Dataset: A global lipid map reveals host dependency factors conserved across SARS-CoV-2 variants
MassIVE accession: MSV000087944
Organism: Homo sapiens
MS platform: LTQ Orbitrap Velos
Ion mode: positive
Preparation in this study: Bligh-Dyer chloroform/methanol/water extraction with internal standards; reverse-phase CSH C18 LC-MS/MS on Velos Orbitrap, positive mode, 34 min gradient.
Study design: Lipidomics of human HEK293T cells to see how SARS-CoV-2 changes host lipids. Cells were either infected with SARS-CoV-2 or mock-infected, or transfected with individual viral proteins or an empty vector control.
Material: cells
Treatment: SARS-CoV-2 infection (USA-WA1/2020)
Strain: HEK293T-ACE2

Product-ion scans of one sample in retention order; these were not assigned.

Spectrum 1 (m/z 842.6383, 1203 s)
<mz_array>184.1108 255.1533 283.2184 415.2039 538.5333 629.5342 656.8942 657.6562 663.8546 701.5338 744.6897 782.6441 783.6010 784.6283 824.3983</mz_array>
<intensity_array>9.8 15.3 6.2 4.8 4.7 4.4 14.5 100.0 5.3 84.1 4.6 5.0 33.6 5.1 4.5</intensity_array>

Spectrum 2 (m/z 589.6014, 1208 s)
<mz_array>263.2506 307.3428 345.1342 422.4919 483.4317 484.4816 488.5927 505.3987 513.6019 514.5144 531.5775 554.7233 571.5665 578.6850</mz_array>
<intensity_array>8.1 5.5 22.5 11.8 9.4 6.2 6.1 16.9 64.7 4.5 100.0 9.2 8.2 8.3</intensity_array>

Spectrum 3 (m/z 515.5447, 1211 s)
<mz_array>259.3129 260.3164 271.3130 272.3163 273.3198 289.3236 290.3269 291.3302 496.5301 497.5329 515.5441</mz_array>
<intensity_array>9.2 11.9 62.9 100.0 35.2 22.7 33.0 10.8 4.3 5.6 9.4</intensity_array>

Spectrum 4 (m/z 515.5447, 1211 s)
<mz_array>242.2508 243.2454 271.3400 272.3296 273.3079 289.2997 290.3161 484.5663 485.5670 496.5388 497.5634</mz_array>
<intensity_array>4.0 4.5 70.3 100.0 27.5 10.5 14.8 13.2 11.7 96.4 60.1</intensity_array>

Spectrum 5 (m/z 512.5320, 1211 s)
<mz_array>270.2872 271.2987 288.2697 289.2515 482.4352 493.4759 494.5081 495.5127</mz_array>
<intensity_array>100.0 19.6 11.0 12.6 14.6 5.8 65.2 14.0</intensity_array>

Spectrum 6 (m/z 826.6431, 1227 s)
<mz_array>464.4644 490.5717 555.3194 562.3269 595.3651 619.6336 627.6438 629.7687 641.5433 685.6628 728.6922 755.6234 766.5286 767.8869 768.6113 807.8345 808.8725</mz_array>
<intensity_array>14.5 5.2 4.6 4.3 4.2 6.7 13.2 4.7 26.2 4.9 5.0 4.0 8.1 21.7 100.0 5.7 16.3</intensity_array>

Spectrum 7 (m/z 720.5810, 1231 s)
<mz_array>184.0740 185.0775 186.0784</mz_array>
<intensity_array>100.0 27.0 10.5</intensity_array>

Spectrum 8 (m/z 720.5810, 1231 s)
<mz_array>184.0445 185.0473 186.0460</mz_array>
<intensity_array>100.0 31.5 14.2</intensity_array>

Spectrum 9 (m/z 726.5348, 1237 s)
<mz_array>361.2373 362.2172 363.2415 364.2234 365.2204 366.1971 708.4349</mz_array>
<intensity_array>17.7 35.5 24.1 71.7 100.0 60.4 43.7</intensity_array>

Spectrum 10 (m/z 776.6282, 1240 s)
<mz_array>390.3828 391.3981 591.5832 635.5750 733.5366</mz_array>
<intensity_array>7.6 6.5 35.4 100.0 11.5</intensity_array>

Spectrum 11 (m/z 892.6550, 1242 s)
<mz_array>227.2747 287.0913 289.1624 490.4893 504.5314 507.5196 522.6122 528.4154 554.5497 610.3260 652.6832 707.7027 715.1244 761.6178 794.9399 818.6022 833.6889 834.7226 846.6570 874.5596 875.5774</mz_array>
<intensity_array>19.6 8.6 10.4 42.8 13.5 8.8 11.0 4.8 9.8 5.8 10.6 34.1 6.1 100.0 11.5 4.6 8.9 74.1 16.3 30.8 50.9</intensity_array>

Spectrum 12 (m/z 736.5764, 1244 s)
<mz_array>184.0741 185.0777 186.0785</mz_array>
<intensity_array>100.0 26.1 10.4</intensity_array>

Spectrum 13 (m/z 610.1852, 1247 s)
<mz_array>149.0453 167.0560 221.0851 239.0958 281.0520 285.0107 299.0627 344.9776 355.0709 400.9858 415.0381 418.9966</mz_array>
<intensity_array>14.1 5.7 21.6 18.3 10.2 22.7 21.6 4.5 100.0 10.2 10.7 8.4</intensity_array>

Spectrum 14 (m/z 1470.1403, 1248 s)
<mz_array>734.4993 735.5273 736.5104 748.5540 749.5573 750.5358 918.5840 919.6455 1411.0625</mz_array>
<intensity_array>57.9 100.0 53.1 9.3 15.4 8.8 6.7 4.4 5.9</intensity_array>

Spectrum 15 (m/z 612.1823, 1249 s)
<mz_array>91.0576 149.0454 167.0560 221.0852 222.0855 223.0820 239.0958 241.0930 281.0519 283.0498 285.0106 286.0110 287.0080 299.0627 300.0634 301.0603 355.0712 356.0718 357.0690 402.9838 417.0363 420.9949</mz_array>
<intensity_array>8.0 22.1 10.9 25.2 8.0 10.9 23.5 8.7 8.2 7.5 25.5 10.4 18.5 19.0 10.2 16.0 66.3 47.0 100.0 11.4 11.5 11.4</intensity_array>

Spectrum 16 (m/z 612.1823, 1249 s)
<mz_array>221.1555 281.0654 283.0310 355.1057 356.1159 357.1045 373.1082 579.2072</mz_array>
<intensity_array>5.1 6.0 4.6 60.1 43.6 100.0 6.0 7.8</intensity_array>

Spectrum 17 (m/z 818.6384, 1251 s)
<mz_array>184.0090 578.4279 677.6109 760.5506</mz_array>
<intensity_array>61.6 7.8 74.5 100.0</intensity_array>

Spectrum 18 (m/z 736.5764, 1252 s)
<mz_array>184.0739 185.0775 186.0783</mz_array>
<intensity_array>100.0 25.9 11.1</intensity_array>

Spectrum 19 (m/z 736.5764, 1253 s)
<mz_array>184.0176 185.0552 186.0841</mz_array>
<intensity_array>100.0 29.6 11.7</intensity_array>

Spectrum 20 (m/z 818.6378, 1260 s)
<mz_array>183.9820 633.6863 677.5903 760.5590</mz_array>
<intensity_array>13.2 20.4 12.2 100.0</intensity_array>

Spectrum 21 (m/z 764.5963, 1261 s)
<mz_array>184.0737 185.0774 186.0782 187.0816</mz_array>
<intensity_array>100.0 45.3 45.2 11.2</intensity_array>

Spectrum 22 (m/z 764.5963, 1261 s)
<mz_array>184.0040 185.0222 185.9666 186.9654</mz_array>
<intensity_array>100.0 46.9 40.2 9.3</intensity_array>

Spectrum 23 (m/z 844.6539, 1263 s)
<mz_array>184.0629 239.1710 478.4080 504.3749 571.2914 578.4707 659.7346 703.6766 744.2560 784.5963 786.7497 806.5536 826.9449</mz_array>
<intensity_array>89.2 16.3 16.6 25.0 4.5 30.1 100.0 85.1 5.6 29.0 52.2 7.2 7.7</intensity_array>

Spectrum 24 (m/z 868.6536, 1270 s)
<mz_array>343.7881 478.4225 504.3902 516.0930 530.2106 594.3483 683.5875 808.6481 809.5283 810.4467 815.7552</mz_array>
<intensity_array>4.0 4.4 76.3 8.7 8.1 4.2 44.7 100.0 44.1 12.8 10.3</intensity_array>

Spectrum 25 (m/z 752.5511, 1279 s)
<mz_array>359.2753 360.2893 361.2667 364.3586 365.2886 366.2506 392.3172 393.3074 394.2855 611.5449 734.6227</mz_array>
<intensity_array>19.8 31.5 21.7 5.6 7.7 4.4 71.8 100.0 60.3 41.4 32.2</intensity_array>

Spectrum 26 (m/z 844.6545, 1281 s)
<mz_array>560.8927 659.0294 659.6620 703.6404 786.7164</mz_array>
<intensity_array>4.9 11.4 100.0 17.3 10.1</intensity_array>

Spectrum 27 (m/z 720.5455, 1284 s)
<mz_array>184.0738 185.0774 186.0781 579.5263</mz_array>
<intensity_array>100.0 19.7 7.8 26.2</intensity_array>

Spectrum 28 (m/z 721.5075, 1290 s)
<mz_array>184.0745 184.9436 280.3102 281.3121 282.3241 291.2493 354.3772 359.1708 364.2898 521.5012 579.7473 580.8307 581.6027 604.7244 624.4911 625.3192 646.6630 663.3105 664.4648 704.5256 705.5811 721.5033</mz_array>
<intensity_array>94.3 20.7 19.6 100.0 15.3 11.4 8.7 8.7 12.8 14.6 20.0 15.6 24.9 13.0 10.9 9.2 15.0 80.0 31.3 10.8 22.8 62.8</intensity_array>

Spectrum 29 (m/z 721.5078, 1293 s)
<mz_array>184.0739 185.0775 280.3008 281.3040</mz_array>
<intensity_array>100.0 16.9 15.6 11.1</intensity_array>

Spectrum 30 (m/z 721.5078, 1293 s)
<mz_array>184.0234 185.0744 281.2775 578.7501 579.5917 580.6021 663.5095</mz_array>
<intensity_array>100.0 18.4 25.6 10.2 13.5 35.4 4.0</intensity_array>

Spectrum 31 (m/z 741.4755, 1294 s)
<mz_array>361.1928 362.2735 363.2690 364.2075 378.2923 379.2714 380.2264 381.2009 570.6360 599.5861 600.4942 682.5265 697.4269 698.4021 723.5461</mz_array>
<intensity_array>11.1 32.8 24.1 16.5 52.4 92.8 90.9 24.9 12.6 16.5 100.0 4.3 11.6 11.7 29.4</intensity_array>

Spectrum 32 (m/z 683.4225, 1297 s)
<mz_array>453.1769 557.2265 579.5642 605.3057</mz_array>
<intensity_array>4.0 19.4 100.0 26.7</intensity_array>

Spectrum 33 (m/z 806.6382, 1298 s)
<mz_array>184.0053 621.6957 633.6607 636.7068 637.6630 644.6815 665.6140 719.4478 747.6650 748.5948 763.4481 806.6277</mz_array>
<intensity_array>25.2 5.7 4.2 4.2 6.7 8.0 66.6 4.6 14.7 100.0 65.4 9.2</intensity_array>

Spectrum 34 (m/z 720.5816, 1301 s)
<mz_array>184.0740 185.0776 186.0784</mz_array>
<intensity_array>100.0 23.6 10.2</intensity_array>

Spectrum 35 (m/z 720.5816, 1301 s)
<mz_array>184.0293 185.0488 186.0345 479.3973 480.3498</mz_array>
<intensity_array>100.0 25.6 11.1 5.9 4.8</intensity_array>

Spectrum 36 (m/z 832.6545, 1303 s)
<mz_array>184.0784 355.1122 647.6819 772.6495 773.6620 774.6005</mz_array>
<intensity_array>20.1 8.5 8.5 4.5 25.0 100.0</intensity_array>

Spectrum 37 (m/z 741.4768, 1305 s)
<mz_array>599.6584 600.6000 681.5289 682.5511</mz_array>
<intensity_array>10.5 100.0 15.5 24.2</intensity_array>

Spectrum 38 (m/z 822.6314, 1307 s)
<mz_array>184.0339 184.9929 763.5381</mz_array>
<intensity_array>100.0 11.4 16.0</intensity_array>

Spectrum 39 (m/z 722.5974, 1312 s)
<mz_array>183.9889 184.9952 186.0102</mz_array>
<intensity_array>100.0 31.9 14.0</intensity_array>

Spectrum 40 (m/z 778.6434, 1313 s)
<mz_array>385.3042 386.3075 387.2897 389.3513 390.3140 392.3640 393.3392 394.3211 637.5846 760.6178</mz_array>
<intensity_array>20.7 41.9 27.9 23.4 57.3 71.5 100.0 52.6 7.0 40.3</intensity_array>

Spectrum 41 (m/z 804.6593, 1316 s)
<mz_array>184.0501 401.8875 419.4244 420.4738 465.4941 503.1486 518.5486 619.5510 655.4662 663.6774 685.8112 745.4037 746.7013 761.5160 762.5516 771.5587 772.4546 783.0469 786.7031 787.5422 794.6791 795.8235</mz_array>
<intensity_array>19.7 7.8 59.7 17.1 7.7 9.9 8.2 100.0 13.9 55.3 8.9 48.7 70.6 49.7 16.0 15.8 10.1 15.4 34.3 35.3 17.5 11.7</intensity_array>

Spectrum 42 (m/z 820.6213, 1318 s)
<mz_array>184.0508 552.4148 679.6218</mz_array>
<intensity_array>100.0 15.1 25.2</intensity_array>

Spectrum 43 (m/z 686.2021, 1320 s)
<mz_array>91.0575 149.0454 167.0562 221.0853 225.0437 239.0958 285.0108 287.0082 299.0629 301.0604 341.0185 342.0194 343.0169 355.0711 356.0721 357.0691 359.0297 360.0303 361.0275 429.0905 430.0910 431.0887</mz_array>
<intensity_array>17.8 44.0 18.7 38.5 45.5 37.1 22.0 15.5 20.8 14.2 34.9 22.0 37.3 53.8 33.2 67.8 91.9 51.5 100.0 27.5 19.4 54.2</intensity_array>

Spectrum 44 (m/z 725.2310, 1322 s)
<mz_array>163.8962 183.9989 185.0832 185.9700 237.9487 253.1879 311.3130 312.2825 364.3470 365.4155 380.2526 386.1689 387.4539 544.5188 562.5020 583.6274 601.5802 627.6246 681.4807 682.6199 706.8088 707.6135</mz_array>
<intensity_array>8.6 10.2 14.2 4.8 5.3 5.4 30.0 18.5 34.5 32.5 7.7 10.8 5.5 5.5 5.1 5.0 15.5 12.2 100.0 85.3 12.9 20.6</intensity_array>

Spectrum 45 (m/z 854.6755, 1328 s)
<mz_array>264.2271 277.0693 390.3539 402.2621 441.2701 506.3894 522.2171 546.6680 570.6611 669.6468 740.3199 753.3418 754.4621 756.5325 795.6524 796.4844 821.5706 836.4481 837.7004</mz_array>
<intensity_array>15.8 19.9 5.4 22.8 30.5 16.9 22.6 24.2 14.1 11.9 100.0 20.9 21.6 8.8 6.1 29.4 31.8 66.2 11.4</intensity_array>

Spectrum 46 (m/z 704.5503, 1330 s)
<mz_array>95.0857 149.1322 184.0706 266.2838 267.2877 268.2921 313.2725 314.2784 315.2797 339.2902 340.2936 341.2968 364.2614 365.2660 366.2649</mz_array>
<intensity_array>5.6 4.9 4.7 10.7 13.4 6.5 7.7 9.6 5.0 63.5 100.0 66.4 9.0 10.9 5.3</intensity_array>

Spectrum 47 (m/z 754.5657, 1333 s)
<mz_array>361.2820 362.2919 363.2613 392.2877 393.3038 394.2819 613.5228 735.8263 736.5677</mz_array>
<intensity_array>15.5 29.3 17.5 68.3 100.0 53.9 8.5 7.3 36.2</intensity_array>

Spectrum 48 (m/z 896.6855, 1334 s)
<mz_array>219.1413 286.1767 292.1617 294.3224 381.2821 507.6891 523.6132 571.0426 597.1416 603.4211 677.5527 711.6432 793.9553 824.7177 838.7836 860.5208 861.6509 863.0035 866.4489 867.5468 877.5406 878.7716</mz_array>
<intensity_array>22.2 27.8 69.0 14.4 15.8 35.3 47.2 15.6 23.9 31.9 18.5 100.0 15.0 14.6 72.9 47.0 54.5 37.4 13.1 19.2 28.1 21.1</intensity_array>

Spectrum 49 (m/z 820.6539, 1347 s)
<mz_array>183.9625 504.3917 506.3005 552.3410 635.7114 665.6934 678.5248 679.5084 761.5424 762.6326</mz_array>
<intensity_array>100.0 6.9 7.4 14.7 13.3 7.5 13.4 17.4 7.9 26.9</intensity_array>

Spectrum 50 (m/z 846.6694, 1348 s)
<mz_array>184.0997 661.6144 705.7373 788.6594</mz_array>
<intensity_array>6.6 100.0 31.8 26.0</intensity_array>

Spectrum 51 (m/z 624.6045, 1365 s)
<mz_array>189.1591 197.1677 221.1444 257.2582 259.2444 337.2972 340.3102 348.3684 365.3139 369.3022 374.0343 392.4218 458.4158 534.4616 548.6338 562.7153 566.4875 567.5007 578.4039 606.0040 606.6450 607.4600</mz_array>
<intensity_array>14.3 19.6 15.7 12.3 9.7 9.5 75.9 12.1 17.9 12.8 9.7 7.5 13.1 18.9 64.9 14.5 100.0 9.0 9.8 10.5 15.4 42.0</intensity_array>

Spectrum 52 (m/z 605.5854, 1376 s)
<mz_array>247.2347 265.1938 299.1802 341.3195 346.2967 369.3475 569.6776 570.5505 587.8276 588.5036</mz_array>
<intensity_array>5.7 22.2 70.0 22.8 63.2 14.2 7.6 100.0 13.6 86.7</intensity_array>

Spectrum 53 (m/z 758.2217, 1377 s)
<mz_array>91.0575 149.0452 167.0559 221.0849 225.0435 239.0956 281.0518 285.0103 299.0624 341.0184 344.9772 355.0708 359.0292 415.0375 429.0898 475.0045 503.1086</mz_array>
<intensity_array>7.0 52.4 20.8 30.1 32.0 27.5 46.2 12.4 100.0 32.1 17.4 45.6 75.9 53.9 18.2 7.2 4.9</intensity_array>

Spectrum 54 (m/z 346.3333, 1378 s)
<mz_array>121.0435 135.0572 136.0942 149.1407 172.1789 253.2699 254.2768 271.2765 272.2934 290.2714</mz_array>
<intensity_array>13.9 21.1 4.7 10.6 6.1 6.3 54.1 14.7 100.0 6.0</intensity_array>

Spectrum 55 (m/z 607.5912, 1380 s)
<mz_array>299.1498 300.1897 301.2318 346.2663 347.3345 348.3130 551.3867 570.6094 571.9292 572.5652 589.7060 590.5366</mz_array>
<intensity_array>27.6 43.0 20.7 18.3 34.7 21.8 11.0 5.2 13.1 87.4 11.9 100.0</intensity_array>

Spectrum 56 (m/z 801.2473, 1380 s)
<mz_array>184.0116 184.9892 782.5867</mz_array>
<intensity_array>100.0 20.4 19.5</intensity_array>

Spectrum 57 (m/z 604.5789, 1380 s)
<mz_array>299.2344 345.3039 479.2078 568.5504 569.5372 587.4604</mz_array>
<intensity_array>80.5 75.1 4.2 4.6 100.0 91.5</intensity_array>

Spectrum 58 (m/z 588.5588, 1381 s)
<mz_array>225.1612 243.2287 272.2692 290.2865 299.2150 300.2676 345.4158 346.3434 568.6371 569.6319 570.5746</mz_array>
<intensity_array>21.3 14.5 11.3 10.0 62.2 7.8 11.7 75.4 4.7 26.0 100.0</intensity_array>

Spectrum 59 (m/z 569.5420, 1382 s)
<mz_array>121.0458 123.0516 135.0941 137.1380 149.1715 207.2024 225.1367 253.2482 270.2623 271.2833 299.2870 327.2968 495.6520</mz_array>
<intensity_array>4.4 7.9 8.8 4.8 4.6 4.1 52.5 25.6 6.6 100.0 8.7 19.8 8.1</intensity_array>

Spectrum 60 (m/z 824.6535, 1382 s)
<mz_array>184.0168 683.6503 764.6148 765.6121</mz_array>
<intensity_array>100.0 16.1 4.5 12.0</intensity_array>
